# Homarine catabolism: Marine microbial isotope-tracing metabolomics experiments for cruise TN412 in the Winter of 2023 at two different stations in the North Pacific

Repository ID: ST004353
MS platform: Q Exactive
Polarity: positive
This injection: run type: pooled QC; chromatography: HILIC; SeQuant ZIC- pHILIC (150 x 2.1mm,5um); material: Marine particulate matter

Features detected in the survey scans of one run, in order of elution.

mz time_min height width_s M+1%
109.102 1.70 1.1e5 14 -
298.201 1.70 1.0e5 12 -
253.143 1.70 1.0e5 11 -
133.086 1.70 9.7e4 14 -
372.223 1.70 9.2e4 10 -
73.065 1.70 8.2e4 9 -
183.102 1.70 7.8e4 10 -
155.107 1.70 7.3e4 13 -
107.086 1.70 6.6e4 18 -
135.081 1.70 6.3e4 15 -
326.196 1.70 6.2e4 14 -
159.117 1.70 5.8e4 10 -
270.191 1.70 4.8e4 9 -
478.228 1.70 4.6e4 14 -
371.183 1.70 4.4e4 10 -
119.049 1.70 4.4e4 18 -
468.212 1.70 4.4e4 4 -
253.165 1.70 4.1e4 17 -
358.244 1.70 4.1e4 7 -
137.096 1.70 3.7e4 12 -
151.112 1.70 3.6e4 33 -
159.030 1.70 3.6e4 86 -
127.112 1.70 3.6e4 14 -
247.246 1.70 3.4e4 19 -
150.027 1.70 3.4e4 76 -
183.138 1.70 3.3e4 9 -
196.170 1.72 3.1e5 13 13
91.055 1.72 2.9e5 80 -
432.281 1.72 1.8e5 17 -
144.982 1.72 1.4e5 103 -
476.307 1.72 1.1e5 17 26
281.138 1.72 7.5e4 13 -
115.076 1.72 7.2e4 19 -
149.117 1.72 6.4e4 10 -
416.249 1.72 5.3e4 17 -
177.127 1.72 5.3e4 14 -
218.139 1.72 5.0e4 8 -
144.138 1.72 4.9e4 15 -
211.133 1.72 3.8e4 23 -
452.249 1.72 3.7e4 17 -
283.139 1.72 3.6e4 8 -
216.196 1.73 8.7e4 11 -
246.170 1.73 4.5e4 14 -
258.170 1.73 4.4e4 10 -
111.081 1.73 3.9e4 38 -
304.285 1.73 3.6e4 30 -
67.042 1.73 3.6e4 53 -
121.065 1.75 1.8e5 16 -
194.154 1.75 5.6e4 17 -
143.086 1.75 4.4e4 13 -
99.092 1.76 3.3e5 7 -
172.133 1.76 1.0e5 15 -
433.284 1.76 3.5e4 12 -
85.077 1.78 3.4e5 4 -
328.197 1.78 1.9e5 10 16
137.082 1.78 1.4e5 4 -
156.138 1.78 1.2e5 8 -
119.082 1.78 1.0e5 5 -
136.087 1.78 8.5e4 6 -
267.123 1.78 7.4e4 14 -
149.082 1.78 6.1e4 8 -
126.066 1.78 5.3e4 21 -
163.098 1.78 4.7e4 10 -
295.190 1.78 4.6e4 9 -
126.103 1.78 4.4e4 6 -
272.222 1.78 4.0e4 27 -
186.149 1.78 3.6e4 11 -
303.144 1.78 3.6e4 8 -
388.254 1.80 3.1e5 13 18
93.070 1.80 2.0e5 112 -
193.144 1.80 1.9e5 7 -
184.170 1.80 1.6e5 13 -
321.154 1.80 1.5e5 7 -
343.136 1.80 1.4e5 9 -
366.212 1.80 1.2e5 9 -
135.102 1.80 1.2e5 7 -
308.170 1.80 1.1e5 9 -
210.170 1.80 5.6e4 7 -
314.217 1.80 5.4e4 13 -
311.170 1.80 4.7e4 7 -
112.421 1.80 4.4e4 28 -
524.234 1.80 3.7e4 12 -
112.200 1.80 3.5e4 47 -
171.138 1.81 1.2e5 12 -
312.181 1.81 4.4e4 13 -
169.086 1.81 3.4e4 22 -
139.123 1.81 3.3e4 8 -
218.211 1.83 2.6e5 18 -
117.055 1.83 1.7e5 9 -
327.201 1.83 1.2e5 9 -
225.112 1.83 5.3e4 15 -
291.120 1.83 5.1e4 17 -
140.107 1.83 4.7e4 58 -
216.095 1.83 4.4e4 58 -
239.113 1.83 3.8e4 5 -
92.058 1.83 3.7e4 22 -
141.091 1.83 3.5e4 24 -
312.202 1.84 5.4e4 8 -
131.086 1.84 5.0e4 10 -
289.126 1.84 4.9e4 8 -
362.023 1.84 3.8e4 10 -
199.181 1.84 3.7e4 28 -
424.184 1.84 3.6e4 7 -
153.127 1.84 3.4e4 9 -
291.144 1.86 5.2e4 8 -
158.118 1.86 4.0e4 28 -
262.238 1.86 3.6e4 21 -
190.032 1.86 3.6e4 6 -
128.107 1.87 8.8e4 254 -
394.207 1.87 6.0e4 12 -
212.165 1.87 5.3e4 8 -
219.215 1.87 3.9e4 18 -
295.157 1.87 3.6e4 9 -
269.138 1.89 4.6e4 17 -
294.155 1.89 4.2e4 5 -
215.175 1.89 3.7e4 10 -
135.117 1.89 3.6e4 24 -
283.175 1.90 2.7e5 10 -
286.165 1.90 4.5e4 14 -
454.228 1.90 4.4e4 13 -
149.931 1.92 3.3e5 7 -
143.107 1.92 7.2e4 11 -
343.295 1.92 6.2e4 27 -
314.196 1.92 5.7e4 14 -
154.086 1.92 5.1e4 10 -
532.296 1.92 4.5e4 13 -
380.158 1.92 4.0e4 6 -
153.091 1.92 3.7e4 35 -
403.942 1.93 3.9e4 6 -
115.123 1.93 3.7e4 21 -
323.865 1.93 3.3e4 5 -
106.905 1.95 1.7e5 6 -
108.905 1.95 1.6e5 6 -
356.885 1.95 1.3e5 6 -
358.884 1.95 8.9e4 6 -
223.118 1.95 6.3e4 6 -
245.186 1.95 5.8e4 13 -
401.943 1.95 4.7e4 5 -
125.096 1.95 4.5e4 32 -
444.969 1.96 1.0e5 6 -
442.969 1.96 6.6e4 9 -
209.139 1.96 5.9e4 6 -
271.238 1.96 5.1e4 16 -
369.135 1.96 4.0e4 10 -
284.179 1.96 3.7e4 6 -
217.089 1.96 3.5e4 20 -
180.102 1.98 1.2e5 9 -
167.107 1.98 1.1e5 15 -
208.170 1.98 9.3e4 8 -
251.131 1.98 6.2e4 7 -
185.117 1.98 5.3e4 15 -
153.139 1.98 4.5e4 55 -
313.143 1.98 4.4e4 55 -
440.213 1.98 3.8e4 9 -
124.112 1.98 3.5e4 11 -
88.076 1.99 3.7e5 26 6
180.175 1.99 1.2e5 7 -
566.427 1.99 6.0e4 23 -
348.165 1.99 5.3e4 10 -
174.149 1.99 5.1e4 10 -
163.148 1.99 4.0e4 9 -
136.062 1.99 3.5e4 14 -
186.149 1.99 3.4e4 6 -
256.175 2.01 3.6e5 8 10
252.991 2.01 5.1e4 6 -
241.003 2.01 3.5e4 23 -
140.071 2.01 3.4e4 7 -
266.173 2.03 1.3e5 8 -
304.248 2.03 8.1e4 22 -
290.252 2.03 6.8e4 9 -
261.131 2.03 4.1e4 7 -
420.145 2.03 3.5e4 28 -
396.801 2.03 3.3e4 8 -
178.086 2.03 3.3e4 6 -
596.291 2.04 4.5e4 14 -
114.128 2.04 3.9e4 11 -
181.159 2.04 3.5e4 7 -
246.206 2.06 1.7e5 14 22
117.091 2.07 1.8e5 6 -
157.083 2.07 1.2e5 5 -
117.102 2.07 6.2e4 13 -
271.117 2.07 4.3e4 9 -
185.092 2.07 3.9e4 5 -
362.023 2.07 3.2e4 11 -
119.082 2.09 1.7e5 3 -
81.045 2.09 1.2e5 92 -
151.087 2.09 7.0e4 11 -
321.154 2.09 3.4e4 7 -
103.087 2.10 2.3e5 4 -
112.087 2.10 1.6e5 22 -
138.103 2.10 4.3e4 46 -
112.175 2.10 4.0e4 11 -
266.160 2.12 1.6e5 9 -
80.050 2.12 9.5e4 253 -
67.055 2.12 6.9e4 54 -
282.155 2.12 5.4e4 13 -
142.123 2.12 4.7e4 45 -
340.348 2.12 4.4e4 32 -
207.105 2.12 3.9e4 6 -
176.128 2.12 3.8e4 12 -
112.051 2.12 3.8e4 9 -
296.918 2.12 3.5e4 9 -
151.096 2.13 2.2e5 7 -
340.259 2.13 1.9e5 18 24
130.086 2.13 1.9e5 6 -
174.113 2.13 1.8e5 5 -
453.344 2.13 1.5e5 22 32
96.081 2.13 1.1e5 18 -
107.071 2.13 8.0e4 6 -
124.076 2.13 7.4e4 10 -
364.072 2.13 4.8e4 5 -
160.133 2.13 4.4e4 6 -
290.160 2.13 3.9e4 14 -
97.076 2.15 1.8e5 14 -
215.088 2.15 3.5e4 7 -
442.228 2.15 3.4e4 23 -
212.165 2.18 2.5e5 7 -
138.091 2.18 1.8e5 8 -
283.139 2.18 8.0e4 6 -
394.171 2.18 7.1e4 11 -
304.202 2.18 5.3e4 10 -
184.170 2.18 5.1e4 11 -
354.099 2.18 4.5e4 27 -
217.089 2.18 3.7e4 11 -
165.076 2.19 5.2e4 8 -
230.175 2.21 1.7e5 7 -
330.191 2.21 9.3e4 10 -
300.165 2.21 8.1e4 9 -
275.233 2.21 6.4e4 7 -
84.081 2.21 5.4e4 16 -
129.102 2.21 4.9e4 6 -
181.026 2.21 4.2e4 4 -
308.119 2.21 4.1e4 8 -
316.175 2.21 3.3e4 7 -
166.159 2.21 3.2e4 7 -
102.092 2.22 3.4e5 68 -
86.097 2.22 1.1e5 150 -
298.140 2.22 4.3e4 7 -
243.123 2.22 3.6e4 9 -
112.087 2.24 1.9e5 18 18
231.170 2.24 7.7e4 14 -
145.097 2.24 5.9e4 5 -
228.171 2.24 4.9e4 11 -
164.093 2.24 3.7e4 14 -
307.115 2.25 2.0e5 10 -
183.102 2.25 7.4e4 9 -
165.091 2.25 4.3e4 14 -
119.082 2.25 4.3e4 16 -
307.139 2.25 4.3e4 6 -
111.081 2.25 4.1e4 8 -
230.140 2.25 4.0e4 32 -
209.165 2.25 3.5e4 6 -
108.081 2.25 3.5e4 9 -
365.207 2.25 3.2e4 16 -
356.191 2.27 3.3e5 6 14
289.128 2.27 2.6e5 6 -
110.060 2.27 2.5e5 6 -
352.197 2.27 1.4e5 5 -
137.071 2.27 1.0e5 6 -
324.165 2.27 1.0e5 6 -
116.017 2.27 7.5e4 4 -
306.264 2.27 4.3e4 10 -
329.121 2.27 4.2e4 4 -
171.102 2.27 4.0e4 8 -
114.055 2.27 3.8e4 8 -
182.129 2.27 3.7e4 5 -
203.091 2.27 3.4e4 8 -
106.066 2.27 3.4e4 6 -
210.113 2.27 3.3e4 5 -
292.175 2.28 2.7e5 5 -
133.086 2.28 1.3e5 5 -
196.154 2.28 1.0e5 4 -
132.066 2.28 1.0e5 4 -
351.217 2.28 9.7e4 9 -
396.275 2.28 7.2e4 7 -
231.086 2.28 6.0e4 4 -
144.102 2.28 5.9e4 7 -
181.086 2.28 5.8e4 6 -
362.254 2.28 5.6e4 7 -
402.233 2.28 4.8e4 4 -
258.170 2.28 4.5e4 6 -
156.102 2.28 4.5e4 31 -
246.170 2.28 4.2e4 9 -
181.122 2.28 3.3e4 6 -
198.149 2.30 3.6e5 5 -
433.259 2.30 3.1e5 6 22
312.165 2.30 2.2e5 3 -
216.159 2.30 1.9e5 5 -
450.285 2.30 1.8e5 6 34
132.102 2.30 1.6e5 5 -
211.097 2.30 1.6e5 4 -
264.144 2.30 1.5e5 4 -
261.121 2.30 1.5e5 5 -
275.113 2.30 1.5e5 4 -
245.138 2.30 1.4e5 5 -
204.123 2.30 1.4e5 6 -
169.086 2.30 1.2e5 4 -
426.197 2.30 1.1e5 4 -
455.241 2.30 1.1e5 5 -
285.133 2.30 1.0e5 14 -
227.128 2.30 9.7e4 5 -
478.317 2.30 9.2e4 5 42
225.134 2.30 8.7e4 4 -
190.072 2.30 8.7e4 7 -
141.091 2.30 8.1e4 7 -
219.123 2.30 8.0e4 4 -
123.081 2.30 7.9e4 6 -
187.097 2.30 7.4e4 6 -
170.154 2.30 7.2e4 4 -
368.243 2.30 7.0e4 7 -
127.087 2.30 7.0e4 10 -
222.124 2.30 6.4e4 6 -
243.087 2.30 6.3e4 5 -
227.139 2.30 6.2e4 7 -
188.128 2.30 6.1e4 6 -
199.096 2.30 6.0e4 7 -
180.102 2.30 6.0e4 6 -
211.144 2.30 5.7e4 5 -
310.150 2.30 5.7e4 3 -
315.301 2.30 5.1e4 19 -
203.139 2.30 5.1e4 6 -
185.117 2.30 5.0e4 6 -
88.040 2.30 4.9e4 4 -
211.108 2.30 4.8e4 5 -
201.112 2.30 4.8e4 8 -
217.155 2.30 4.6e4 4 -
109.065 2.30 4.4e4 16 -
125.060 2.30 4.3e4 4 -
186.113 2.30 4.2e4 13 -
185.081 2.30 4.1e4 6 -
166.086 2.30 4.0e4 10 -
112.076 2.30 4.0e4 12 -
172.097 2.30 3.9e4 35 -
81.070 2.30 3.9e4 6 -
244.154 2.30 3.9e4 5 -
316.285 2.30 3.9e4 7 -
382.171 2.30 3.7e4 5 -
152.071 2.30 3.6e4 9 -
83.050 2.30 3.5e4 14 -
173.128 2.30 3.4e4 7 -
248.164 2.30 3.3e4 4 -
112.175 2.30 3.3e4 8 -
298.150 2.31 1.6e5 4 -
174.113 2.31 1.5e5 6 -
192.123 2.31 1.3e5 6 -
358.207 2.31 9.7e4 4 -
119.090 2.31 8.9e4 23 -
178.086 2.31 8.9e4 4 -
281.123 2.31 7.6e4 4 -
295.139 2.31 7.3e4 4 -
256.165 2.31 5.9e4 7 -
228.123 2.31 5.7e4 13 -
202.144 2.31 5.2e4 4 -
60.064 2.31 5.0e4 72 -
112.051 2.31 3.8e4 8 -
401.232 2.31 3.7e4 5 -
95.044 2.31 3.5e4 10 -
101.060 2.31 3.4e4 9 -
201.076 2.31 3.2e4 6 -
257.099 2.33 3.5e5 5 10
155.070 2.33 2.1e5 6 -
111.044 2.33 1.4e5 6 -
184.133 2.33 6.9e4 5 -
329.280 2.33 4.2e4 72 -
86.061 2.34 2.4e5 45 -
164.921 2.36 4.5e4 11 -
114.128 2.36 3.6e4 16 -
128.071 2.36 3.2e4 11 -
142.086 2.38 1.8e5 9 -
225.207 2.38 1.3e5 28 -
402.212 2.38 6.1e4 9 -
122.006 2.38 4.4e4 16 -
436.269 2.38 4.3e4 16 -
292.908 2.38 4.1e4 35 -
125.071 2.39 1.8e5 19 -
186.944 2.39 8.1e4 37 -
141.051 2.39 7.5e4 36 -
82.538 2.39 3.9e4 9 -
226.936 2.41 5.6e4 23 -
314.180 2.42 3.5e4 10 -
249.133 2.44 1.5e5 17 -
112.051 2.44 3.9e4 6 -
120.972 2.44 3.7e4 19 -
164.136 2.44 3.3e4 17 -
94.046 2.47 1.7e5 49 -
267.144 2.48 3.4e5 15 11
213.094 2.50 4.2e4 20 -
112.051 2.51 4.2e4 7 -
112.421 2.53 4.0e4 13 -
140.082 2.54 2.8e5 4 -
74.061 2.54 2.4e5 12 -
137.082 2.54 1.7e5 4 -
89.071 2.54 1.7e5 17 -
126.066 2.54 1.2e5 4 -
117.066 2.54 1.1e5 5 -
128.082 2.54 1.0e5 4 -
136.087 2.54 9.9e4 4 -
154.097 2.54 9.8e4 7 -
102.067 2.54 9.8e4 4 -
152.082 2.54 9.1e4 5 -
